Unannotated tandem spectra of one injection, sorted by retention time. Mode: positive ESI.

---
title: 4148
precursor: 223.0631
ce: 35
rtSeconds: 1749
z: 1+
mz_array: [207.0860,208.0563,209.0557]
intensity_array: [999,201,101]

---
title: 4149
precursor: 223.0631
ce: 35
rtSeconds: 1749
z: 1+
mz_array: [183.0482,208.1209,210.0449]
intensity_array: [104,999,107]

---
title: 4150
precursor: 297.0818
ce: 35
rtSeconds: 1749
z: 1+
mz_array: [281.0484]
intensity_array: [999]

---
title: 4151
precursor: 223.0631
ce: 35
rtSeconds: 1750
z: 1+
mz_array: [209.1171,211.0351]
intensity_array: [999,104]

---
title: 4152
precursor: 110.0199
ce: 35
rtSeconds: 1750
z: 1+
mz_array: [89.6645,98.4693]
intensity_array: [999,184]

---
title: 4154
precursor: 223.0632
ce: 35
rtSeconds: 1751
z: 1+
mz_array: [207.1178,208.1005,209.0558]
intensity_array: [999,180,109]

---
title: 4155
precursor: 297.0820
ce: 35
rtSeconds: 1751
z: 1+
mz_array: [281.1262]
intensity_array: [999]

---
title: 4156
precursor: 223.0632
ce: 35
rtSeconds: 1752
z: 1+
mz_array: [183.0559,207.1997,208.1212,210.0283]
intensity_array: [96,82,999,99]

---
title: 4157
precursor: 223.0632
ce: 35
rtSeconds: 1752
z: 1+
mz_array: [209.0869,211.0971]
intensity_array: [999,97]

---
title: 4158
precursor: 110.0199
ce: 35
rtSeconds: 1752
mz_array: [67.9693,69.0604,104.8967,107.0971,108.0159]
intensity_array: [183,615,911,313,999]

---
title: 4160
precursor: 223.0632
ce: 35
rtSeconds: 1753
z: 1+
mz_array: [207.0796,208.1601,209.0542]
intensity_array: [999,184,87]

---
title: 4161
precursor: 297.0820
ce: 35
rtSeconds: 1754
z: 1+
mz_array: [281.0946]
intensity_array: [999]

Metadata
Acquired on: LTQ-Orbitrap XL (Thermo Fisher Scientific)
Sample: blank injection
Title: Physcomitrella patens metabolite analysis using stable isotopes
